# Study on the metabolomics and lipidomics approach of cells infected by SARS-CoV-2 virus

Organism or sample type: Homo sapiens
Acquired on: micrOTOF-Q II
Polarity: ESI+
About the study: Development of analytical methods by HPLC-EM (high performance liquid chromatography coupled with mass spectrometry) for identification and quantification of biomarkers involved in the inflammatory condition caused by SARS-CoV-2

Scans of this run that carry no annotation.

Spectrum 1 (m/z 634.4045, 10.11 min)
92.0523 3
124.9979 7
184.0786 4
291.2310 3
361.2564 4
365.2585 3
463.3543 3
492.3671 3
494.3964 3
495.3922 19
496.4089 4
618.3818 3
632.4119 4
634.4041 100

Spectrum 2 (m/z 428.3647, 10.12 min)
95.0794 3
129.0748 4
256.0077 3
285.0831 2
298.1506 3
330.6620 3
345.9727 2
350.2080 3
367.9878 3
369.2979 15
387.2794 5
396.2282 2
426.3625 9
428.3675 100

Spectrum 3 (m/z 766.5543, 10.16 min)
91.0512 6
95.0814 4
121.0928 5
184.0796 5
341.3043 7
623.5002 11
624.5076 5
625.5130 34
626.5110 14
627.5392 38
628.5413 14
629.5543 6
758.5769 8
766.5654 100

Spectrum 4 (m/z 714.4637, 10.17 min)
98.9781 3
109.0939 4
124.9953 10
308.2988 3
421.2980 3
442.8637 4
571.4644 9
575.4990 42
575.7220 3
576.4974 10
577.5217 20
653.3651 9
663.1576 3
714.4717 100

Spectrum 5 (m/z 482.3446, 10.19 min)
91.0520 5
98.9821 12
104.1060 79
105.1029 9
124.9957 6
310.3021 9
339.2505 4
341.3008 100
342.3026 20
343.3153 6
421.2647 4
464.3549 4
465.3263 4
480.3539 23

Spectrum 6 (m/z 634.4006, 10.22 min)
77.9041 2
111.1098 3
117.0730 3
124.9864 3
125.9969 3
172.0281 3
200.0813 2
343.1622 3
409.1568 3
491.3484 4
495.3962 13
495.5265 3
618.4329 3
634.4040 100

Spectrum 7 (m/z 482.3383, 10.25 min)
98.9819 9
104.1044 46
105.1066 4
124.9986 6
310.3061 13
311.3023 7
341.3047 100
342.3077 21
343.3059 4
421.2766 7
464.3134 3
480.3505 7

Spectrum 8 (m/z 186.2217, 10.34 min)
51.2721 7
110.4501 17
128.1440 38
130.1551 100
139.4455 3

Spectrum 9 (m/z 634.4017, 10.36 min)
98.9830 4
104.1209 3
125.0030 12
166.0850 4
262.0612 3
293.1067 3
308.2845 3
493.3681 6
493.9218 3
495.4035 15
496.4211 4
592.0748 4
618.4085 4
634.4019 100

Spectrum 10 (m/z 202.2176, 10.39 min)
100.1089 90
101.1240 12
102.0892 10
105.0554 7
142.1555 100
143.1697 22
146.1528 12
151.8970 4

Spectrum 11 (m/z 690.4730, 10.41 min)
104.1066 2
105.0728 1
124.9994 17
184.0743 12
254.1821 1
308.3152 1
324.1433 1
658.4122 1
671.5759 2
673.4942 2
686.6655 1
687.5665 2
688.4629 2
690.4731 100

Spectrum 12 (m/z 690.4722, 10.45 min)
98.9839 3
104.1054 3
109.0948 1
124.9969 17
131.0892 1
184.0704 7
185.0805 1
258.1307 1
434.2375 1
503.2927 1
549.4432 1
673.4160 1
688.4625 2
690.4750 100

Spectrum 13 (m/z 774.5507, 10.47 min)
98.9792 6
105.0626 6
124.9935 6
184.0722 23
371.1136 5
385.2639 6
387.2736 7
515.3335 4
635.5447 5
636.5413 4
637.5073 4
746.4747 5
754.4923 5
774.5583 100

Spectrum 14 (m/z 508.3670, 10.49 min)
98.9807 13
104.1051 100
105.1066 27
106.0731 8
124.9959 17
184.0685 10
191.8946 8
366.2577 14
367.2862 12
380.2322 7
492.4126 7
495.3692 8
505.4138 9
506.3931 7

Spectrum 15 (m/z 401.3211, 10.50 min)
103.0454 10
107.0792 13
129.0157 9
277.2142 74
283.2299 8
295.2210 100
296.2048 14
299.2570 8
313.3203 10
328.6690 10
333.2415 8
365.3056 64
366.2986 18
399.3275 8

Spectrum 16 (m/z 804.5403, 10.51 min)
98.9746 65
125.0004 100
151.0829 41
184.0749 74
263.2180 40
283.9983 45
478.3199 71
603.8926 50
623.4813 42
650.4567 61
651.4288 50
669.7868 44
746.4662 55
747.4984 41

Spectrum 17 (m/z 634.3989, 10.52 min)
98.9750 23
109.0977 32
125.0023 56
376.1349 20
386.2551 24
421.2791 21
423.3236 20
483.3156 22
495.3983 100
496.3847 60
617.4327 21
618.4182 30
631.3506 21
632.4987 21

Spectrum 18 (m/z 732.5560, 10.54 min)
98.9784 2
104.1082 2
124.9990 12
184.0774 6
185.0843 1
422.1269 1
423.2915 1
497.3240 1
644.4120 1
730.5361 10
732.5546 100

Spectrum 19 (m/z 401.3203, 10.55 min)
97.0593 12
105.0691 13
113.0893 33
119.0891 12
121.0972 18
124.9971 12
260.2023 11
277.2143 61
295.2283 100
296.2390 15
299.1675 22
347.2982 22
365.2945 52
399.2895 12

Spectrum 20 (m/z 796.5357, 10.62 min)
104.1029 5
124.9930 16
351.3268 8
390.3109 5
503.3300 5
546.3391 6
614.4767 8
631.0101 7
656.5859 6
737.4383 6
739.4562 5
780.5326 21
781.7344 5
796.5262 100

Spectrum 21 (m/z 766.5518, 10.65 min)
98.9724 18
121.1078 13
123.1192 12
133.1004 12
184.0710 32
623.5004 47
624.5009 13
625.5142 72
626.5131 54
627.5332 100
628.5233 22
629.5416 32
758.5625 77
764.5398 18

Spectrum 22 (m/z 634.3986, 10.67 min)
95.0445 7
109.0996 11
184.0761 7
310.3120 7
335.2773 5
491.3806 7
495.4126 35
496.3983 12
503.8760 5
559.3684 5
619.4194 10
632.3303 6
632.4801 6
634.4040 100

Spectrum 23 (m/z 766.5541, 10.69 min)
95.0850 7
105.0756 5
109.0974 6
120.9652 4
330.2821 5
623.5151 9
625.5121 39
626.5158 13
627.5273 26
628.5436 6
629.5717 11
725.5445 9
764.5184 10
766.5618 100

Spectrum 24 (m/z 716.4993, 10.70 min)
109.1006 3
125.0109 8
184.0740 6
436.2970 3
573.4895 9
575.5010 100
576.4995 34
577.5181 20
577.7404 4
578.5116 7
703.5617 5
704.5593 5
713.4398 3
714.4658 57

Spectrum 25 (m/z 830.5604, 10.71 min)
48.0116 14
104.1132 15
124.9902 14
146.9785 15
184.0679 15
376.0780 18
441.2218 15
459.1118 24
520.3672 14
534.2037 14
667.7148 15
676.4318 30
774.4996 22
830.5688 100

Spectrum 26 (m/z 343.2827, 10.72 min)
118.0565 14
258.0286 20
264.2646 100
282.2779 20
292.1112 12
327.0680 27
327.1510 22
341.3879 36

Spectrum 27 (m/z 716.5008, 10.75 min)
98.9873 4
124.9992 6
184.0682 8
306.2812 4
573.4821 3
575.4987 100
576.5012 38
577.5178 23
578.5215 5
579.5138 4
618.4304 3
714.4682 38
716.4954 28

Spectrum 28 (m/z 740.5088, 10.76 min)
105.0646 4
109.0933 3
597.4823 25
598.4856 7
599.5050 41
600.5029 23
601.5075 16
602.5179 7
603.5300 100
604.5552 3
725.5508 4
738.4995 4
740.5062 14

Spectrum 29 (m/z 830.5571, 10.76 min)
184.0876 71
295.0924 30
463.2144 26
466.1798 26
494.3380 27
503.0815 29
626.5203 26
674.4074 33
677.4193 36
701.5651 26
723.3596 32
725.5602 26
771.4703 27
830.5587 100

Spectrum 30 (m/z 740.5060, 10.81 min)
109.1023 5
313.2748 5
454.2947 3
597.4837 20
598.4846 11
599.5023 56
600.5005 44
601.5147 20
602.5162 5
603.5278 100
603.7097 4
604.5471 6
738.4842 8
740.5032 25

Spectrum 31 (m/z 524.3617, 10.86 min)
86.0858 1
98.9818 3
104.1052 19
105.1032 3
124.9973 9
133.0943 1
184.0722 3
327.2061 5
328.2448 2
412.0671 1
506.3525 11
507.3702 4
522.5838 7
524.3668 100

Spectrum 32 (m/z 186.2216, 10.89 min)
128.1380 9
130.0761 3
130.1562 100
131.1656 9
145.0863 3
186.2254 79

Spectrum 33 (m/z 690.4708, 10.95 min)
98.9844 2
104.1038 3
124.9964 8
184.0737 6
264.2662 1
280.2503 1
381.3789 1
449.2947 1
547.4719 4
549.4797 1
673.4399 2
686.9731 1
688.4819 2
690.4716 100

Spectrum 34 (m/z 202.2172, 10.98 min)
98.0888 5
100.1053 55
102.1152 4
142.1587 100
143.1659 15
146.1766 7
184.2003 4
202.2167 8

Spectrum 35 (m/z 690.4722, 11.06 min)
86.0912 3
98.9814 2
103.0252 2
104.1032 2
124.9960 12
184.0773 9
284.6950 2
515.2937 2
547.4666 3
548.4763 1
605.3699 2
671.5392 2
675.4290 2
690.4734 100

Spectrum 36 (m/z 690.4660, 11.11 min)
86.0903 2
98.9748 2
125.0017 9
133.0744 2
184.0824 7
503.3156 2
531.9803 2
547.4545 3
548.4115 2
629.3042 2
671.5459 2
674.4233 2
688.5051 3
690.4644 100

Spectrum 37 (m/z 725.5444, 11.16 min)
95.0815 14
104.0993 13
325.0381 15
361.2715 100
362.2728 21
364.2522 48
366.2915 12
538.3663 12
540.4717 17
583.5001 14
616.1839 12
666.4648 78
667.4792 13
723.5361 53

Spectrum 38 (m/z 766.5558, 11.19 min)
105.0641 10
133.0957 16
184.0732 19
575.5050 9
623.5020 100
624.5091 58
625.5101 93
626.5237 38
627.5343 28
628.5745 10
629.5394 20
758.5709 21
759.5658 12
764.5170 19

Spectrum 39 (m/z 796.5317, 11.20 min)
91.0501 7
121.1029 12
124.9955 4
330.2277 6
502.3310 4
530.3149 4
602.3632 4
656.5593 7
737.4354 6
738.4376 13
756.5490 5
780.5433 4
794.5245 5
796.5317 100

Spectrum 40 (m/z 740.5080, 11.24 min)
91.0461 6
95.0823 4
124.9993 4
313.2719 5
598.4958 4
599.4974 100
600.5012 49
601.5117 36
602.5073 8
603.5312 51
604.5320 4
725.5732 5
738.4912 7
740.5035 25

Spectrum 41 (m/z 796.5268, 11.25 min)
105.1000 9
383.7569 7
411.3223 6
432.2951 10
516.4195 10
527.3718 8
537.2669 7
614.5009 6
737.4501 26
738.4551 16
739.4872 7
780.5389 8
783.5660 6
796.5344 100

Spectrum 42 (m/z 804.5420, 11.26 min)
104.1031 20
105.0631 9
105.1112 10
117.0612 8
124.9988 81
184.0732 58
185.0550 11
313.2718 10
621.4761 8
650.4470 8
651.4404 11
745.4954 9
802.6881 8
804.5488 100

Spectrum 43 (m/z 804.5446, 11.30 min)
104.1046 22
109.0942 12
119.0794 12
123.0703 11
124.9998 67
146.9845 15
184.0720 48
313.2885 11
467.2419 11
622.4702 25
650.4287 31
745.4666 12
746.4799 15
804.5394 100

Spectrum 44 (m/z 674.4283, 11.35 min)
125.0057 3
308.2890 3
489.3551 5
531.3866 7
532.3883 4
533.4210 5
535.4362 4
613.3482 8
614.3458 8
658.4563 6
659.4287 11
660.4012 4
672.4097 26
674.4373 100

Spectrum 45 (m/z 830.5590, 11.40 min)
104.0959 13
124.9940 10
149.1141 11
184.0584 10
268.0078 10
509.5243 12
626.4984 17
648.4984 21
676.4294 14
714.4479 13
758.5629 12
771.4666 22
773.5021 16
830.5683 100

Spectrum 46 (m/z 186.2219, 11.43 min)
104.0471 5
118.0565 18
126.1117 10
128.1516 22
130.1572 100
131.1519 7
186.2204 40

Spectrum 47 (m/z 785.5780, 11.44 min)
93.0659 1
95.0808 1
104.1009 2
124.9993 8
184.0750 3
185.0798 3
186.0783 1
645.5241 2
721.5900 1
727.3400 1
729.4479 2
738.0739 1
780.5536 1
785.5839 100

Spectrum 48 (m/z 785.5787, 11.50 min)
98.9804 3
104.1098 1
124.9993 4
128.1491 1
146.9853 1
184.0751 3
385.3256 1
467.3440 1
521.3315 1
525.0266 1
647.4775 1
781.5903 1
781.8082 1
785.5800 100

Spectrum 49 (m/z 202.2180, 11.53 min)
100.1080 77
101.1101 10
102.0900 6
103.0945 5
106.0809 3
123.0720 5
128.1376 3
141.8549 6
142.1601 100
143.1518 12
146.0992 5
147.1577 6
182.1277 4
184.1969 6

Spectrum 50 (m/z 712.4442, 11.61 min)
125.0055 8
184.0719 12
530.3714 7
575.4969 47
576.4933 7
649.4224 5
650.4370 9
653.3729 36
654.3684 12
655.3904 7
699.4617 5
701.5009 6
710.4429 6
712.4490 100

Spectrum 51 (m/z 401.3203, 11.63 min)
93.0764 41
95.0790 82
99.0832 34
105.0632 32
142.1492 41
259.1602 38
277.1975 62
295.2441 100
296.2274 58
347.2886 40
351.2722 41
357.3635 36
365.3038 79
382.3014 32

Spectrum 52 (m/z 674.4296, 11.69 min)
104.1066 4
124.9965 11
125.9965 4
184.0663 6
308.2782 6
313.7458 5
459.2686 5
535.4402 6
536.4383 5
613.3417 12
614.3237 4
659.4271 5
672.4241 26
674.4291 100

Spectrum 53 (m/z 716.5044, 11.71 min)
127.1103 5
365.2984 5
503.3061 7
575.4937 100
576.5043 50
577.5132 16
632.4273 5
654.3664 5
655.3880 6
699.4155 8
700.4382 6
701.4424 11
702.4798 6
714.4689 64

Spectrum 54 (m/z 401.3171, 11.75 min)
95.0714 50
100.1154 38
105.1149 46
117.1434 38
119.0725 40
142.1524 100
277.2154 53
278.2137 38
295.2151 50
296.2434 33
365.3060 48
366.3151 62
384.8964 33
399.2874 53

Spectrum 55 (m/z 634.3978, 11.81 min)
97.0581 5
124.9946 8
278.2678 6
288.0096 5
291.1963 5
344.9788 6
357.0705 9
374.1050 7
376.1643 5
389.2938 5
395.2548 6
493.3526 8
517.2285 5
634.3994 100

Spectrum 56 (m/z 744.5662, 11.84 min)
95.0797 9
310.3107 9
313.3099 11
357.3429 8
503.3040 7
547.3208 8
601.5207 22
602.5032 15
603.5223 100
604.5305 54
605.5444 12
727.5663 28
728.5529 18
742.5084 17

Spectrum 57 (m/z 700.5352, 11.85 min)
104.1024 33
124.9988 90
133.0778 16
184.0721 46
371.0886 17
441.2669 15
459.2745 23
503.2930 28
639.5074 16
644.4606 17
683.5382 100
684.5356 57
685.5364 25
687.4472 16

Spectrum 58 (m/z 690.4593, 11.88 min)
98.9767 2
104.1033 3
124.9967 9
184.0719 5
367.2799 2
503.2876 3
547.4946 1
605.4157 3
671.4603 2
673.4208 13
674.4457 3
675.4336 2
688.5169 2
690.4676 100

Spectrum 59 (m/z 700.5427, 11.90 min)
115.0726 6
125.0007 11
184.0811 17
429.0955 16
459.2723 17
503.3018 29
557.4283 12
640.4978 6
683.5383 43
684.5215 16
685.5379 11
687.4274 6
698.4335 17
700.5476 100

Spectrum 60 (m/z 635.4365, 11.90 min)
104.1018 42
125.0008 95
157.1206 43
276.1898 53
395.2916 48
410.2758 50
417.3490 50
435.2814 44
452.3237 100
483.3468 41
493.4036 47
511.4046 42
529.3509 88
584.3938 92
